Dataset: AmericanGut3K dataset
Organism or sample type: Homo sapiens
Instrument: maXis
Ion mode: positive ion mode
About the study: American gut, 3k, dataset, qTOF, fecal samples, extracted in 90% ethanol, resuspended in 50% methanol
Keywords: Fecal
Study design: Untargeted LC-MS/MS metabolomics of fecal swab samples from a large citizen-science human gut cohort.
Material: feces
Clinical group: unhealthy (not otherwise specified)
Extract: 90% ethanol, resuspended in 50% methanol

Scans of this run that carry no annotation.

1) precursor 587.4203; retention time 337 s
big peaks	199.170
mid-size peaks	200.174 / 569.390 / 570.394 / 587.418
small peaks	89.060 / 133.086

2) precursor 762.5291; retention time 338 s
big peaks	199.169 / 762.522
mid-size peaks	89.060 / 133.086 / 200.174
small peaks	745.496

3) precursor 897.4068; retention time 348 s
big peaks	537.283 / 897.399
mid-size peaks	133.087 / 145.102 / 166.095 / 169.106 / 223.147 / 237.161 / 277.192 / 302.177 / 310.289 / 397.243 / 409.258 / 657.312 / 658.326 / 717.366 / 777.368 / 778.373 / 779.367 / 821.646 / 827.425 / 835.376 / 837.390 / 839.369 / 879.447 / 893.486 / 894.418 / 895.480

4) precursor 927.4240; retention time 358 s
big peaks	826.551 / 925.443 / 927.423
mid-size peaks	131.087 / 133.085 / 155.088 / 185.126 / 197.128 / 209.130 / 365.248 / 425.276 / 567.288 / 685.354 / 745.375 / 747.362 / 807.381 / 827.557 / 847.570 / 847.609 / 865.425 / 866.425 / 867.376 / 867.417 / 868.395 / 923.000 / 923.428 / 923.471 / 923.523

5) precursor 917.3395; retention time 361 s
big peaks	577.134 / 578.142
mid-size peaks	149.024 / 193.050 / 579.150 / 913.435
small peaks	341.059 / 385.095 / 385.180 / 563.289

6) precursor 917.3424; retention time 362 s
big peaks	577.138 / 578.140
mid-size peaks	149.024 / 171.113 / 193.051 / 341.065 / 385.094 / 579.133 / 737.416 / 857.418 / 914.436 / 914.519 / 915.475
small peaks	173.132 / 556.336

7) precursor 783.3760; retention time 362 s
big peaks	89.059 / 133.088 / 723.358 / 781.398 / 783.379
mid-size peaks	119.088 / 147.119 / 211.142 / 423.252 / 424.253 / 481.277 / 543.304 / 544.289 / 603.316 / 604.305 / 663.351 / 721.367 / 724.357 / 753.474 / 759.355 / 779.364 / 779.489 / 779.532 / 780.372 / 780.420 / 780.505 / 781.482 / 781.524

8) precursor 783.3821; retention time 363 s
big peaks	723.355 / 781.406 / 783.385
mid-size peaks	87.044 / 171.139 / 177.121 / 199.167 / 221.140 / 227.181 / 283.181 / 314.174 / 423.247 / 481.294 / 483.277 / 541.299 / 544.300 / 601.340 / 602.332 / 603.316 / 661.350 / 662.363 / 663.336 / 721.390 / 722.370 / 756.808 / 779.442 / 779.519 / 780.422

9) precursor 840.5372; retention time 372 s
big peaks	840.537
mid-size peaks	837.500 / 838.006 / 838.504
small peaks	89.060 / 133.087 / 227.200 / 228.204 / 229.209 / 639.356 / 836.586 / 837.589 / 839.007

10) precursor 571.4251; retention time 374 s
big peaks	227.201
mid-size peaks	228.205 / 553.396 / 571.425
small peaks	89.060 / 133.086

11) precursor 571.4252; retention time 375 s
big peaks	227.201
mid-size peaks	133.086 / 228.204 / 553.396 / 571.425
small peaks	89.060 / 554.396

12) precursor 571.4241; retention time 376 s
big peaks	227.201
mid-size peaks	133.086 / 228.205 / 553.395 / 571.426
small peaks	89.060 / 554.400

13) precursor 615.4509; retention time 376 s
big peaks	227.201
mid-size peaks	133.087 / 228.204 / 597.421 / 615.451
small peaks	89.060

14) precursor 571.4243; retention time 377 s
big peaks	227.201
mid-size peaks	133.086 / 228.205 / 553.395 / 571.425
small peaks	89.060 / 554.398

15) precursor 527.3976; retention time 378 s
big peaks	227.201
mid-size peaks	228.205 / 509.368
small peaks	510.372 / 527.398

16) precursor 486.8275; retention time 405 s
big peaks	255.231 / 256.234 / 485.272
mid-size peaks	89.060 / 133.085 / 155.099 / 177.115 / 211.207 / 413.250
small peaks	232.138 / 486.833

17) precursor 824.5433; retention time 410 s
big peaks	824.544
small peaks	255.231 / 256.236 / 595.329 / 820.599 / 821.586

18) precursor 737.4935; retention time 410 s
big peaks	735.488
mid-size peaks	737.494

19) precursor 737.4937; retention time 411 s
big peaks	735.487
mid-size peaks	737.494

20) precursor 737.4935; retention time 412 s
big peaks	735.487
mid-size peaks	737.494

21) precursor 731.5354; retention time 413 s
big peaks	255.232
mid-size peaks	89.060 / 133.087 / 256.236 / 713.506 / 731.535

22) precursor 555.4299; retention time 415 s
big peaks	255.232
mid-size peaks	256.236 / 537.399 / 555.431
small peaks	538.403

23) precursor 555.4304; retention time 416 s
big peaks	255.232
mid-size peaks	256.236 / 537.401 / 555.431
small peaks	538.404

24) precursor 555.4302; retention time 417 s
big peaks	255.232
mid-size peaks	256.235 / 537.399 / 555.430
small peaks	538.402

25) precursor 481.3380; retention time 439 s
big peaks	89.059 / 133.085 / 283.263 / 284.268
mid-size peaks	177.112 / 221.140 / 479.327
small peaks	243.151

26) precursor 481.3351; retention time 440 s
big peaks	89.061 / 283.263
mid-size peaks	133.086 / 155.100 / 177.111 / 284.267 / 479.335
small peaks	146.094 / 221.140 / 239.236

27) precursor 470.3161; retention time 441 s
big peaks	283.264 / 284.265
mid-size peaks	89.059 / 95.084 / 133.087 / 177.112 / 239.240 / 470.321
small peaks	135.120 / 281.249 / 421.246

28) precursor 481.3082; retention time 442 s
big peaks	133.085 / 283.263 / 481.308
mid-size peaks	89.060 / 177.113 / 284.267
small peaks	221.139 / 239.238 / 479.332

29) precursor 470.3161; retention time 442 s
big peaks	283.263
mid-size peaks	95.085 / 97.102 / 166.090 / 177.112 / 188.108 / 281.242 / 284.263 / 470.317
small peaks	133.088

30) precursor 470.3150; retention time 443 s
big peaks	283.263
mid-size peaks	89.060 / 95.087 / 133.087 / 239.238 / 284.268 / 470.315
small peaks	83.085 / 166.091 / 177.111

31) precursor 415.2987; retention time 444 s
big peaks	89.062 / 133.087 / 283.264
mid-size peaks	97.097 / 99.079 / 119.084 / 124.120 / 135.115 / 139.151 / 175.088 / 284.268 / 353.307 / 355.284
small peaks	85.062 / 96.088 / 99.117 / 104.054 / 110.102 / 155.182 / 179.126 / 205.946 / 339.293 / 356.271 / 382.330 / 413.287

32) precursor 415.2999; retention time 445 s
big peaks	283.263
mid-size peaks	80.055 / 81.069 / 89.062 / 95.083 / 96.091 / 109.103 / 133.086 / 151.149 / 175.095 / 177.113 / 178.112 / 218.097 / 239.240 / 284.267 / 295.259 / 327.290
small peaks	111.115 / 265.167 / 310.312 / 371.219

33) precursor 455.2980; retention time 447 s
big peaks	455.298
mid-size peaks	89.050 / 171.136 / 199.171 / 205.210 / 271.251 / 283.209 / 283.255 / 333.097 / 358.713 / 395.335 / 396.025 / 435.349 / 452.514 / 453.275

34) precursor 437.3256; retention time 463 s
big peaks	437.326
mid-size peaks	98.985
small peaks	89.062 / 105.068 / 116.997 / 143.076 / 155.015 / 179.176 / 180.188 / 195.995 / 199.175 / 211.221 / 213.000 / 249.078 / 259.195 / 283.267 / 316.276 / 339.273 / 377.266 / 377.301 / 417.848 / 435.310 / 435.697

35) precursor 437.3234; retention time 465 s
big peaks	98.984 / 437.326
small peaks	83.050 / 100.993 / 103.081 / 116.977 / 125.082 / 133.084 / 155.101 / 161.135 / 163.152 / 199.177 / 217.997 / 223.030 / 227.205 / 248.105 / 283.265 / 308.848 / 435.321

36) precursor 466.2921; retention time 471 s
big peaks	81.071 / 83.086 / 98.103 / 109.099 / 111.115 / 121.105 / 123.111 / 139.147 / 201.119 / 205.157 / 224.201 / 228.003 / 229.192 / 234.242 / 236.046 / 249.133 / 263.273 / 315.232 / 330.151 / 354.184 / 403.136 / 405.287 / 405.311 / 406.290 / 463.364 / 464.099 / 464.302 / 464.351

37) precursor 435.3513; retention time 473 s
big peaks	98.984
mid-size peaks	103.039 / 103.053 / 116.994 / 117.093 / 140.984 / 150.068 / 151.074 / 163.100 / 177.166 / 194.978 / 197.014 / 200.039 / 229.002 / 229.171 / 247.004 / 267.178 / 349.204 / 351.188 / 371.359 / 421.319 / 433.253 / 433.306
small peaks	435.358

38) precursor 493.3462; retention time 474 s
big peaks	89.060 / 133.088 / 311.294 / 312.298
mid-size peaks	177.112 / 297.281

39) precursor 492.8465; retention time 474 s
big peaks	89.060 / 133.085 / 311.295 / 312.298
mid-size peaks	177.111

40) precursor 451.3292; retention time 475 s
big peaks	89.059 / 133.085 / 311.295 / 312.300
mid-size peaks	98.985 / 171.137 / 177.113 / 199.128 / 221.136 / 227.204 / 228.194 / 311.233
small peaks	102.066 / 127.101 / 249.252

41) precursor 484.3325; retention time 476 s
big peaks	311.295 / 312.300
mid-size peaks	89.061 / 123.118 / 133.086 / 166.089 / 188.104 / 267.269
small peaks	109.101 / 135.118 / 177.113 / 236.152 / 481.267 / 481.349

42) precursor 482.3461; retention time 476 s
big peaks	311.294
mid-size peaks	89.059 / 90.063 / 133.084 / 267.269 / 312.298 / 480.302 / 480.578
small peaks	97.101 / 117.087 / 210.119 / 286.212 / 464.400 / 479.291 / 480.545

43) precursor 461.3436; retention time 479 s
big peaks	283.262 / 284.271 / 311.296 / 312.296
mid-size peaks	85.100 / 89.064 / 109.096 / 132.104 / 133.081 / 135.115 / 151.068 / 175.151 / 177.110 / 221.140 / 235.123 / 249.258 / 283.224 / 285.160 / 323.295
small peaks	147.113 / 167.084 / 195.119 / 206.111 / 215.176 / 301.286 / 339.261 / 382.295 / 438.230

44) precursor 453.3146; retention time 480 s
big peaks	311.294 / 453.317
mid-size peaks	81.074 / 89.061 / 98.985 / 105.060 / 155.099 / 171.133 / 187.153 / 199.114 / 313.314 / 317.338 / 338.135 / 352.252 / 369.856 / 435.367 / 451.293
small peaks	177.117 / 312.305

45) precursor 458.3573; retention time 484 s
big peaks	311.294 / 458.363
mid-size peaks	129.049 / 159.119 / 161.131 / 177.120 / 267.274 / 283.276 / 288.057 / 312.199 / 312.299 / 343.208 / 387.734 / 388.733 / 421.254 / 433.236 / 442.323

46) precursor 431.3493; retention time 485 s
big peaks	311.297 / 312.294
mid-size peaks	119.069 / 165.090 / 283.263
small peaks	161.929 / 210.993

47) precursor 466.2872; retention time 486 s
big peaks	117.093 / 121.097 / 124.080 / 126.021 / 159.110 / 161.130 / 170.155 / 183.079 / 191.136 / 215.185 / 227.202 / 263.127 / 277.136 / 289.250 / 289.275 / 316.153 / 352.164 / 417.327 / 463.279 / 464.288

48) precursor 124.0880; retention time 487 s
big peaks	124.087
mid-size peaks	83.061

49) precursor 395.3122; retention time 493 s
big peaks	395.317
mid-size peaks	109.101 / 110.105 / 135.117 / 151.147 / 225.067 / 227.195 / 235.201 / 317.308 / 339.072 / 373.032 / 381.874 / 393.213

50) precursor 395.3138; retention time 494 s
big peaks	121.064 / 127.110 / 151.148 / 165.122 / 228.207 / 275.811 / 345.349 / 348.800 / 359.339 / 368.204 / 393.209 / 393.315

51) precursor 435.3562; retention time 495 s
big peaks	98.985
mid-size peaks	116.996 / 179.001 / 267.172 / 311.292 / 433.294
small peaks	283.264
